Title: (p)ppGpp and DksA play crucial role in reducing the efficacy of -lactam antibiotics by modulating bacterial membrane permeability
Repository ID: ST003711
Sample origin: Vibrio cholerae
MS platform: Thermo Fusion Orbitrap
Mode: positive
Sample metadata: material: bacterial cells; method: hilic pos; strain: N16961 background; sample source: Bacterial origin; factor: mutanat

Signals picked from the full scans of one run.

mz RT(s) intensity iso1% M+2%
390.9940 439 2.0e5 - -
878.9619 439 1.7e5 24 -
695.9672 439 1.6e5 - -
777.9703 439 1.2e5 - -
561.4836 439 1.2e5 - -
555.9674 439 1.1e5 - -
270.1746 439 1.0e5 - -
254.9829 441 4.3e6 5 2
526.9882 441 2.5e6 7 -
336.9859 441 1.8e6 7 -
731.9959 441 7.4e5 17 -
772.9975 441 5.7e5 16 -
743.9766 441 4.9e5 17 -
609.4930 441 4.7e5 38 -
485.9868 441 4.4e5 30 -
560.9820 441 4.0e5 - -
732.4976 441 3.1e5 - -
606.9563 441 2.9e5 13 16
642.9848 441 2.8e5 - -
773.4992 441 2.5e5 - -
442.9503 441 2.1e5 - -
796.9585 441 2.1e5 50 -
744.4784 441 2.0e5 - -
806.9911 441 1.8e5 - -
269.0533 441 1.0e5 - -
268.9986 443 5.8e7 7 1
186.9955 443 3.3e7 5 -
351.0017 443 2.9e7 9 2
433.0048 443 2.4e7 11 2
104.9925 443 2.0e7 2 -
515.0079 443 1.7e7 13 3
597.0109 443 1.2e7 14 3
679.0137 443 8.3e6 17 3
761.0166 443 5.0e6 18 4
538.9689 443 4.3e6 11 3
620.9718 443 3.4e6 13 3
843.0197 443 3.1e6 20 6
456.9658 443 2.9e6 10 2
702.9748 443 2.8e6 15 3
567.9897 443 2.7e6 9 -
784.9779 443 2.0e6 19 4
418.9890 443 1.8e6 9 2
608.9912 443 1.7e6 10 -
925.0231 443 1.5e6 24 6
500.9920 443 1.5e6 10 3
649.9928 443 1.3e6 12 -
866.9811 443 1.3e6 19 5
582.9951 443 1.1e6 14 -
690.9942 443 1.1e6 13 -
664.9981 443 8.8e5 18 -
579.9705 443 8.5e5 9 -
661.9734 443 6.7e5 - -
568.4915 443 6.6e5 38 -
747.0012 443 6.6e5 17 -
516.9869 443 6.5e5 12 -
527.4899 443 6.3e5 - -
948.9845 443 6.3e5 21 -
638.0123 443 6.2e5 8 -
720.0152 443 5.8e5 9 -
813.9991 443 4.9e5 - -
650.4946 443 4.5e5 - -
829.0044 443 4.4e5 - -
802.0186 443 4.2e5 - -
691.4962 443 3.8e5 - -
297.2400 443 3.8e5 22 -
825.9799 443 3.8e5 - -
519.9804 443 3.3e5 10 -
855.0007 443 3.1e5 - -
472.9971 443 3.0e5 - -
911.0077 443 2.8e5 - -
683.9867 443 2.6e5 15 -
724.9880 443 2.4e5 - -
580.4722 443 2.4e5 - -
814.5006 443 2.4e5 - -
720.5170 443 2.2e5 - -
572.9644 443 2.2e5 - -
907.9828 443 2.2e5 - -
662.4752 443 2.1e5 - -
884.0211 443 2.1e5 53 -
408.9602 443 2.1e5 - -
993.0105 443 2.1e5 - -
654.9673 443 2.0e5 - -
770.9623 443 2.0e5 - -
283.2244 443 2.0e5 19 -
802.5202 443 2.0e5 - -
679.5154 443 2.0e5 - -
896.0022 443 2.0e5 69 -
765.9895 443 1.9e5 - -
498.4691 443 1.9e5 35 -
761.5184 443 1.9e5 - -
736.9700 443 1.9e5 - -
638.5142 443 1.8e5 - -
490.9628 443 1.7e5 - -
713.0076 443 1.7e5 - -
852.9653 443 1.7e5 - -
631.0045 443 1.7e5 - -
785.4797 443 1.6e5 - -
937.0034 443 1.6e5 - -
672.0057 443 1.6e5 54 -
855.5022 443 1.6e5 - -
754.0090 443 1.6e5 - -
531.9611 443 1.5e5 - -
836.0119 443 1.5e5 - -
843.5216 443 1.5e5 - -
818.9730 443 1.4e5 - -
795.0108 443 1.4e5 - -
826.4813 443 1.4e5 - -
847.9932 443 1.4e5 - -
919.9634 443 1.3e5 - -
867.4832 443 1.3e5 - -
966.0246 443 1.2e5 - -
877.0139 443 1.2e5 - -
989.9867 443 1.2e5 - -
597.5125 443 1.2e5 - -
978.0056 443 1.1e5 - -
366.9755 444 1.9e6 - -
448.9785 444 1.4e6 12 5
530.9816 444 7.9e5 14 -
612.9846 444 5.0e5 15 -
575.9768 444 3.7e5 - -
694.9877 444 3.0e5 - -
534.9752 444 3.0e5 - -
293.9630 444 2.8e5 - -
616.9782 444 2.5e5 - -
776.9911 444 2.2e5 - -
657.9796 444 2.1e5 - -
546.9558 444 2.0e5 - -
587.9572 444 1.9e5 - -
698.9809 444 1.7e5 - -
636.9457 444 1.7e5 - -
739.9828 444 1.5e5 - -
710.9621 444 1.4e5 - -
669.9601 444 1.4e5 - -
792.9643 444 1.4e5 - -
718.9489 444 1.3e5 - -
751.9633 444 1.2e5 - -
576.4787 444 1.2e5 - -
660.9645 444 1.1e5 - -
858.9938 444 1.1e5 - -
202.9694 446 1.5e6 - -
308.9336 446 4.8e5 - -
242.9618 446 4.3e5 - -
472.9397 446 1.8e5 - -
72.0810 448 4.1e5 - -
234.9178 448 3.9e5 - -
120.9663 448 2.3e5 - -
168.9460 448 2.3e5 - -
274.9103 448 2.0e5 - -
266.9231 448 1.7e5 - -
300.9463 448 1.4e5 - -
144.9276 450 8.3e5 1 7
250.8917 450 1.5e5 - -
218.9433 450 1.4e5 - -
78.9558 450 1.3e5 - -
184.9200 450 1.0e5 - -
160.9014 455 2.5e5 - -
136.9402 455 1.3e5 - -
89.1075 487 2.9e5 - -
147.1129 510 2.6e5 7 -
175.1190 515 2.4e5 7 -
130.0976 515 1.2e5 8 15
176.8753 632 2.0e5 - -
157.1700 648 2.4e5 11 -
140.0020 800 1.1e5 - -
135.1017 931 1.3e5 - -
139.1118 1016 1.1e5 - -
114.0915 1021 1.0e6 - -
176.8752 1028 1.5e5 - -
139.1118 1028 1.1e5 - -
419.3157 1069 1.1e5 - -
304.2483 1075 1.1e5 - -
462.1469 1092 1.3e6 - -
445.1201 1107 1.1e5 - -
464.1431 1112 2.6e5 26 -
463.1459 1114 3.8e5 - -
139.1118 1115 1.4e5 - -
122.0813 1135 1.1e5 - -
276.1958 1172 1.1e5 18 -
482.4052 1176 1.6e5 29 -
526.4315 1176 1.6e5 36 -
570.4576 1176 1.5e5 31 -
438.3790 1176 1.2e5 25 -
614.4839 1176 1.1e5 38 -
279.1591 1178 3.6e5 19 -
149.0234 1178 1.6e5 9 -
297.0583 1179 4.8e5 11 20
116.0529 1179 1.6e5 - -
371.3156 1181 1.2e5 25 -
391.2844 1183 1.3e5 22 -
680.4803 1197 2.1e5 47 12
532.4395 1199 2.4e5 33 6
553.3688 1201 1.7e5 32 10
176.8753 1208 1.9e5 - -
242.2844 1218 1.5e6 17 1
